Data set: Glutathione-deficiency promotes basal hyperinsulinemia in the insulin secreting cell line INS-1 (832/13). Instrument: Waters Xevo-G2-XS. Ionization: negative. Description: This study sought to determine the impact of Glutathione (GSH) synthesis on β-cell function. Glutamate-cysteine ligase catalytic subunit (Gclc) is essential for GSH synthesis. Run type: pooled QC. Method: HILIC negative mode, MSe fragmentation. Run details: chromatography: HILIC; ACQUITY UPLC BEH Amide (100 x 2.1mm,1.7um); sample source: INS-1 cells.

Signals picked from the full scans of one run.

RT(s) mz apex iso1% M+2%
621 227.035 2.7e3 - -
622 606.073 2.2e3 - -
623 323.216 2.7e3 - -
623 222.028 2.6e3 - -
623 513.309 2.1e3 35 -
625 353.203 3.2e3 - -
626 241.118 4.2e3 - -
628 183.009 2.9e3 - -
628 180.838 2.5e3 - -
629 435.357 2.6e3 - -
630 215.075 2.9e3 - -
630 228.930 2.9e3 - -
630 222.031 2.5e3 - -
632 278.937 2.3e3 - -
632 61.988 2.4e3 - -
635 321.213 2.9e3 - -
636 232.925 1.6e4 - -
636 235.074 6.0e3 - -
636 266.080 3.0e3 - -
636 179.981 2.3e3 - -
637 241.118 4.2e3 - -
638 256.962 9.6e3 - -
643 256.958 1.1e4 - -
645 473.281 2.3e3 - -
647 285.269 3.6e3 - -
648 221.031 1.0e4 - -
648 228.933 2.4e3 - -
649 235.077 6.0e3 - -
650 257.241 4.0e3 - -
650 267.063 3.5e3 - -
651 242.104 6.1e3 - -
651 323.217 4.2e3 - -
651 353.205 3.9e3 - -
652 421.224 2.4e3 - -
653 255.392 2.2e3 - -
654 197.094 2.7e3 - -
655 267.067 3.3e3 - -
656 255.395 2.2e3 - -
658 137.033 3.8e3 - -
658 251.065 2.2e3 - -
659 228.930 2.6e3 - -
660 221.031 8.7e3 - -
661 353.199 3.7e3 - -
661 366.171 2.2e3 - -
662 112.987 9.9e3 - -
662 424.175 5.1e3 - -
662 168.991 3.8e3 - -
662 61.988 2.4e3 - -
663 242.101 5.6e3 - -
663 192.900 2.3e3 - -
663 185.871 2.2e3 - -
665 215.072 2.9e3 - -
665 259.073 2.2e3 - -
666 223.036 2.2e3 - -
667 248.079 5.5e3 - -
667 267.063 3.5e3 - -
667 294.181 2.1e3 - -
669 239.090 2.5e3 - -
670 221.028 8.5e3 - -
670 285.269 3.7e3 - -
670 268.128 3.2e3 - -
670 251.062 2.2e3 - -
672 238.091 3.9e3 - -
679 257.237 4.3e3 - -
680 227.198 4.3e3 - -
680 239.084 2.4e3 - -
680 259.073 2.2e3 - -
681 280.965 2.5e3 - -
684 285.272 3.9e3 - -
687 309.173 5.2e3 - -
689 242.174 5.7e3 - -
689 257.241 4.6e3 - -
689 268.132 2.8e3 - -
690 221.031 7.9e3 - -
690 228.933 2.4e3 - -
692 323.220 8.2e3 - -
692 183.013 1.4e4 - -
692 112.986 1.0e4 - -
692 368.978 5.8e3 - -
693 280.959 2.6e3 - -
693 239.087 2.3e3 - -
694 264.969 2.4e3 - -
697 248.079 6.1e3 32 -
697 223.036 2.7e3 - -
697 251.065 2.2e3 - -
698 256.233 4.4e4 - -
698 367.218 2.5e3 - -
701 256.237 4.7e4 - -
701 309.169 5.0e3 - -
701 285.269 4.1e3 - -
702 254.908 8.2e3 - -
703 269.246 8.3e3 - -
705 255.392 3.5e3 - -
705 258.958 2.7e3 - -
705 459.320 2.6e3 - -
706 282.251 7.6e3 - -
706 469.288 2.3e3 - -
710 278.937 4.4e3 - -
710 238.091 2.8e3 - -
711 137.034 4.2e3 - -
